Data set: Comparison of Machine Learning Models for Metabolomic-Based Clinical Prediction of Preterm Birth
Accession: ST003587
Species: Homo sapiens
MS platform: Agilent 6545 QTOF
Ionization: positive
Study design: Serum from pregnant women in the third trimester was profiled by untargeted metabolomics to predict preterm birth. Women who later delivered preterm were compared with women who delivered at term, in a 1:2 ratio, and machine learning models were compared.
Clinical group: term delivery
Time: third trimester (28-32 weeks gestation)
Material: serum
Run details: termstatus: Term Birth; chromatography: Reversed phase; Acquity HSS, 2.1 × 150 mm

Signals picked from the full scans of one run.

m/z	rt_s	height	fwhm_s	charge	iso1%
434.158	351	1.5e3	3	1	37
383.213	351	1.1e3	7	2	46
218.087	351	8.6e2	3	-	-
343.066	351	7.8e2	4	-	-
251.088	351	7.8e2	10	-	-
172.028	351	3.6e3	5	1	12
219.098	351	2.3e3	5	1	16
136.056	351	1.3e3	5	-	-
405.205	351	1.1e3	3	-	-
155.038	351	1.1e3	4	-	-
212.097	351	1.0e3	3	-	-
281.097	351	8.4e2	3	-	-
297.170	351	8.2e2	2	-	-
112.990	351	8.1e2	5	-	-
290.044	351	7.7e2	5	-	-
208.102	351	7.6e2	7	-	-
295.114	352	9.4e2	4	-	-
203.066	352	1.7e3	4	-	-
507.275	352	1.5e3	9	1	26
351.134	352	1.3e3	3	-	-
194.088	352	8.2e2	3	-	-
222.114	352	8.0e2	6	-	-
86.517	352	7.2e2	7	-	-
244.262	353	3.1e3	4	1	16
241.140	353	1.3e3	13	-	-
241.104	353	9.6e2	9	-	-
239.125	353	4.2e3	6	1	12
405.228	354	8.9e2	6	2	42
259.151	354	2.9e3	3	1	12
329.192	354	2.0e3	6	-	-
305.135	354	7.0e2	6	-	-
265.103	354	9.5e2	5	-	-
221.114	355	5.3e3	4	-	-
551.302	355	1.2e3	8	1	26
224.161	355	7.7e2	3	-	-
229.141	356	3.8e3	4	1	11
285.130	356	1.5e3	4	-	-
301.117	356	1.1e3	3	-	-
355.125	356	2.6e3	3	1	18
260.101	356	9.5e2	4	-	-
222.146	357	8.1e2	3	-	-
625.375	357	4.3e3	7	1	24
179.104	357	3.9e3	4	1	14
149.060	357	2.2e3	4	1	14
343.172	357	1.5e3	6	-	-
211.095	357	8.3e2	7	-	-
238.119	357	7.3e2	3	-	-
464.189	357	1.1e3	3	-	-
105.033	357	7.4e2	6	-	-
283.114	358	1.8e3	7	-	-
279.156	358	7.2e2	13	-	-
177.089	358	6.8e2	9	-	-
289.140	358	1.7e3	4	-	-
427.239	358	9.0e2	6	-	-
152.016	359	1.7e3	4	-	-
327.176	359	1.3e3	4	-	-
139.111	359	1.7e3	3	-	-
353.156	359	6.7e2	4	-	-
195.099	359	2.9e3	4	1	12
157.122	359	8.9e2	3	-	-
243.156	360	3.9e3	5	1	14
144.138	360	1.3e3	4	-	-
262.141	360	1.0e3	5	-	-
337.125	360	7.0e2	5	-	-
209.078	360	1.1e3	4	-	-
669.401	361	2.3e3	7	1	37
595.328	361	8.6e2	8	-	-
217.081	361	7.9e2	10	-	-
346.195	361	1.7e3	8	2	31
318.130	361	8.6e2	3	-	-
249.109	362	1.7e3	12	-	-
166.123	362	9.3e2	3	-	-
265.188	362	9.4e2	3	-	-
188.105	362	8.0e2	5	-	-
244.263	362	3.0e3	3	1	20
242.247	362	2.1e3	4	1	14
464.289	362	2.1e3	9	-	-
149.023	363	1.1e3	3	-	-
341.155	363	3.0e3	5	1	17
123.080	364	9.1e2	5	-	-
177.148	364	8.2e2	4	-	-
181.122	364	3.9e3	4	1	11
261.107	364	1.2e3	5	-	-
111.080	365	1.4e3	4	-	-
352.172	365	6.9e2	3	-	-
235.130	365	2.7e3	8	-	-
163.567	365	2.6e3	5	-	-
247.153	365	2.2e3	5	1	14
368.208	365	2.0e3	8	2	38
339.153	365	9.1e2	4	-	-
639.354	365	6.9e2	9	-	-
313.161	365	1.6e3	4	-	-
713.427	365	1.3e3	7	1	33
387.198	365	1.2e3	5	-	-
167.106	365	9.0e2	5	-	-
317.192	366	1.9e3	3	1	22
143.054	366	1.8e3	4	-	-
285.100	366	1.1e3	5	-	-
291.117	366	2.7e3	5	1	12
257.135	366	1.0e3	9	-	-
257.117	366	9.1e2	3	-	-
369.150	367	3.6e3	5	-	-
236.127	367	7.8e2	4	-	-
508.315	367	2.1e3	8	-	-
239.088	367	5.0e3	3	1	11
172.133	367	1.9e3	3	-	-
433.239	367	8.4e2	13	-	-
271.150	368	4.4e3	4	1	16
287.146	368	1.0e3	5	-	-
231.060	368	8.5e2	4	-	-
390.221	368	1.8e3	8	2	44
192.100	368	1.1e3	4	-	-
502.356	368	7.7e2	9	-	-
295.114	369	1.3e3	7	-	-
164.107	369	1.3e3	4	-	-
141.554	370	2.3e3	3	-	-
185.117	370	1.7e3	4	-	-
263.124	370	1.2e3	9	-	-
315.175	370	1.4e3	3	-	-
339.176	370	8.8e2	6	-	-
287.182	370	2.6e3	6	-	-
412.234	370	1.4e3	7	-	-
293.134	371	1.5e3	4	-	-
477.265	371	1.2e3	10	-	-
166.086	371	1.0e3	3	-	-
431.223	371	8.2e2	6	-	-
232.989	371	1.6e3	4	-	-
256.968	371	7.6e2	4	-	-
546.382	371	7.0e2	9	-	-
234.986	372	9.1e2	4	-	-
233.075	372	1.6e3	4	-	-
347.159	372	1.1e3	4	-	-
254.971	372	1.1e3	4	-	-
171.102	372	9.9e2	5	-	-
125.541	372	6.7e2	4	-	-
211.094	372	2.9e3	4	-	-
134.546	372	1.3e3	3	-	-
227.059	372	1.2e3	3	-	-
147.080	372	8.8e2	6	-	-
265.140	373	2.1e3	13	1	15
318.130	373	1.2e3	3	-	-
312.177	373	7.4e2	4	-	-
244.263	374	2.8e3	4	1	19
434.247	374	1.2e3	8	2	42
302.231	374	2.3e3	3	1	20
242.247	374	1.7e3	4	1	18
361.218	374	1.2e3	4	-	-
236.128	375	8.0e2	4	-	-
241.140	375	9.2e2	5	-	-
305.134	375	1.2e3	6	-	-
237.109	376	3.5e3	4	1	16
456.260	376	1.0e3	7	-	-
341.191	376	7.9e2	3	-	-
596.368	376	1.6e3	9	-	-
205.131	377	1.0e3	4	-	-
144.138	377	3.4e3	4	-	-
521.291	377	1.2e3	9	-	-
231.097	377	7.0e2	10	-	-
205.083	378	3.6e3	4	1	13
264.156	378	1.4e3	4	-	-
639.391	378	5.5e3	8	1	24
241.104	378	1.1e3	5	-	-
355.171	378	7.9e2	4	-	-
478.272	378	7.1e2	8	2	49
233.114	379	1.7e3	17	-	-
303.119	379	5.3e3	3	-	-
255.120	379	4.7e3	3	1	12
242.175	379	2.5e3	3	-	-
267.120	379	2.3e3	4	1	16
105.033	379	1.6e3	4	-	-
239.125	379	1.3e3	6	-	-
227.126	379	6.9e2	15	-	-
223.093	380	2.3e3	4	-	-
303.083	380	3.0e3	4	1	13
247.093	380	1.1e3	3	-	-
565.318	380	9.9e2	8	-	-
285.166	380	9.0e2	6	-	-
302.031	380	8.5e2	3	-	-
326.981	380	8.1e2	3	-	-
155.106	380	7.4e2	5	-	-
126.548	380	6.9e2	4	-	-
261.109	381	4.2e3	4	1	13
281.135	381	1.2e3	12	-	-
499.249	381	9.8e2	5	-	-
405.244	381	6.9e2	4	-	-
353.203	381	2.4e3	9	2	40
363.215	381	1.3e3	4	-	-
684.420	381	8.7e2	8	-	-
217.081	381	7.8e2	5	-	-
215.104	381	7.7e2	4	-	-
683.417	382	3.2e3	8	-	-
222.146	382	4.6e3	8	-	-
323.145	382	7.0e2	21	-	-
209.114	383	5.1e3	5	1	11
279.156	383	9.5e2	19	-	-
212.164	383	1.8e3	4	-	-
299.145	383	1.1e3	5	-	-
609.343	383	1.1e3	9	1	27
235.093	383	1.6e3	4	-	-
375.216	384	3.0e3	8	2	39
230.174	384	1.4e3	3	-	-
727.442	385	1.4e3	8	1	41
124.551	385	7.4e2	19	-	-
389.249	386	4.3e3	6	-	-
653.369	386	7.6e2	9	-	-
397.229	387	3.0e3	8	2	36
134.096	387	2.6e3	3	1	12
329.156	387	1.1e3	7	-	-
293.194	387	7.8e2	6	-	-
243.156	387	4.8e3	4	1	12
293.135	387	1.8e3	6	-	-
242.247	387	1.6e3	4	-	-
771.469	387	8.3e2	7	-	-
122.096	388	1.2e3	6	-	-
195.099	388	8.8e2	6	-	-
246.242	388	3.7e3	4	1	13
419.743	388	1.1e3	7	-	-
265.104	388	7.0e2	7	-	-
341.193	389	8.2e2	4	-	-
433.276	389	3.0e3	8	1	20
367.135	389	3.0e3	3	1	20
241.104	389	9.1e2	5	-	-
133.101	389	7.0e2	15	-	-
419.242	390	2.7e3	8	-	-
244.262	390	2.4e3	4	-	-
151.111	391	9.7e2	15	-	-
382.206	391	7.9e2	7	2	42
339.176	391	1.9e3	9	1	26
214.143	391	1.8e3	4	-	-
251.161	391	9.7e2	10	-	-
216.195	391	1.6e3	3	-	-
314.231	391	1.2e3	4	-	-
356.205	391	1.2e3	4	-	-
104.038	391	1.1e3	13	-	-
302.031	392	1.1e3	4	-	-
107.085	392	9.9e2	16	-	-
304.028	392	8.2e2	3	-	-
441.255	392	2.3e3	7	2	42
219.174	392	1.9e3	4	-	-
477.302	392	5.3e3	8	1	20
157.122	392	1.1e3	4	-	-
463.770	393	7.9e2	7	-	-
219.097	393	1.1e3	5	-	-
237.145	393	3.4e3	9	1	14
280.187	394	1.1e3	5	-	-
235.093	394	1.2e3	5	-	-
178.099	394	1.1e3	3	-	-
291.119	394	9.3e2	5	-	-
463.268	395	1.5e3	8	-	-
205.122	395	3.0e3	4	1	16
121.089	395	2.1e3	3	-	-
404.219	395	7.0e2	7	-	-
485.281	395	1.2e3	7	-	-
277.176	395	1.1e3	3	-	-
263.124	396	1.8e3	7	1	16
295.150	397	3.9e3	4	1	18
224.126	397	3.5e3	6	1	15
170.575	397	2.0e3	3	-	-
236.161	397	7.1e2	4	-	-
267.120	397	3.5e3	4	1	13
261.169	397	3.1e3	3	1	15
287.182	397	2.4e3	4	1	17
333.129	397	9.2e2	3	-	-
150.062	397	9.2e2	4	-	-
299.116	397	7.7e2	3	-	-
243.158	397	2.9e3	4	1	17
171.138	397	1.0e3	4	-	-
331.208	398	4.2e3	6	1	13
305.133	398	2.2e3	5	1	17
426.231	398	7.2e2	7	-	-
328.180	398	6.7e2	11	-	-
214.143	398	1.8e3	4	-	-
507.295	398	8.6e2	7	-	-
352.172	399	1.6e3	3	-	-
369.142	399	1.0e3	5	-	-
269.114	399	2.3e3	4	1	16
610.383	399	1.6e3	9	-	-
241.176	400	8.0e2	4	-	-
311.145	401	9.4e2	12	-	-
231.098	401	8.9e2	5	-	-
653.406	401	5.5e3	8	1	28
366.224	401	9.7e2	3	-	-
327.176	402	4.6e3	11	-	-
257.135	402	8.6e2	7	-	-
123.080	402	7.8e2	21	-	-
313.161	402	4.0e3	5	1	14
331.150	402	2.4e3	4	1	21
285.166	402	1.9e3	9	-	-
183.101	402	1.0e3	13	-	-
375.234	403	3.8e3	6	1	16
697.432	403	3.2e3	8	1	31
535.306	403	6.7e2	12	-	-
248.128	403	7.9e2	5	-	-
271.114	404	1.7e3	5	-	-
741.458	404	1.6e3	9	-	-
238.142	404	9.9e2	5	-	-
360.211	405	3.1e3	8	2	33
207.099	405	4.2e3	4	1	16
382.223	406	3.6e3	9	2	40
406.218	406	2.8e3	9	1	24
301.161	406	1.4e3	7	-	-
340.211	406	4.1e3	3	1	20
208.133	406	1.3e3	5	-	-
247.130	406	1.2e3	12	-	-
242.247	406	1.1e3	4	-	-
148.562	406	7.4e2	3	-	-
404.738	407	1.7e3	9	-	-
261.108	407	1.3e3	4	-	-
237.145	407	2.7e3	5	-	-
329.191	407	1.5e3	8	-	-
158.153	407	8.9e2	6	-	-
334.236	407	7.8e2	3	-	-
419.259	407	2.0e3	8	1	23
237.109	407	1.6e3	9	-	-
227.125	407	9.5e2	4	-	-
244.262	408	1.7e3	4	1	16
112.059	408	7.6e2	4	-	-
393.245	408	6.8e2	8	-	-
404.237	408	3.7e3	9	-	-
426.752	408	1.6e3	8	2	35
281.135	408	1.2e3	7	-	-
579.333	408	8.7e2	9	-	-
178.123	408	1.3e3	4	-	-
142.122	408	1.1e3	4	-	-
785.484	408	9.0e2	9	1	40
423.772	408	8.5e2	8	2	42
267.120	409	1.4e3	5	-	-
401.759	409	7.2e2	8	-	-
448.263	409	2.8e3	9	2	45
345.187	409	1.2e3	5	-	-
623.359	409	8.4e2	10	1	38
200.104	409	7.7e2	3	-	-
426.250	409	3.5e3	9	1	16
249.145	409	3.5e3	4	1	14
277.104	410	3.1e3	4	1	14
217.080	410	1.4e3	4	-	-
126.549	410	1.3e3	4	-	-
155.106	410	1.1e3	5	-	-
585.269	410	7.3e2	3	1	47
292.189	410	2.7e3	5	1	20
211.596	410	1.5e3	6	2	33
463.286	411	1.2e3	8	-	-
142.976	411	8.8e2	59	-	-
271.190	411	9.2e2	3	-	-
177.089	411	7.0e2	5	-	-
265.140	411	1.6e3	24	-	-
164.077	411	1.0e3	3	-	-
667.385	412	7.9e2	9	-	-
277.140	412	2.4e3	5	-	-
470.276	412	2.3e3	8	2	42
219.174	412	9.4e2	4	-	-
269.171	412	1.4e3	5	-	-
308.184	412	9.1e2	3	-	-
327.176	413	3.4e3	7	1	18
389.213	413	1.5e3	8	2	24
205.120	413	1.4e3	7	-	-
264.157	413	2.0e3	4	-	-
315.177	413	9.0e2	4	-	-
337.124	414	1.9e3	3	-	-
492.289	414	1.9e3	8	2	48
373.218	414	9.0e2	7	-	-
369.141	414	7.2e2	4	-	-
263.161	414	2.4e3	4	-	-
301.197	414	2.4e3	6	1	17
411.227	414	1.0e3	7	-	-
293.171	414	9.7e2	14	-	-
473.234	414	6.7e2	4	-	-
514.302	415	1.2e3	9	2	58
295.070	415	8.6e2	4	-	-
267.156	415	7.9e2	3	-	-
180.138	415	7.5e2	4	-	-
195.138	415	2.7e3	6	1	15
238.145	415	2.1e3	4	-	-
230.175	415	1.3e3	4	-	-
202.120	415	1.0e3	4	-	-
215.104	415	9.4e2	4	-	-
167.065	415	8.2e2	6	-	-
132.549	415	5.2e3	4	-	-
282.100	415	2.7e3	4	-	-
271.151	415	1.7e3	5	-	-
298.073	415	1.1e3	4	-	-
326.051	415	8.0e2	6	-	-
149.541	415	6.7e2	3	-	-
157.123	416	4.4e3	3	1	13
203.127	416	2.7e3	3	-	-
153.091	416	2.7e3	3	-	-
142.056	416	2.4e3	4	-	-
302.044	416	2.2e3	3	1	14
287.080	416	1.8e3	4	-	-
274.049	416	6.9e2	5	-	-
135.080	416	2.9e3	4	-	-
107.086	416	2.1e3	4	-	-
212.020	416	1.9e3	4	-	-
471.192	416	1.8e3	2	1	22
465.175	416	1.3e3	3	-	-
91.054	416	1.2e3	4	-	-
458.158	416	9.9e2	3	-	-
309.061	416	7.4e2	5	-	-
332.068	416	6.9e2	4	-	-
105.070	416	6.8e2	3	-	-
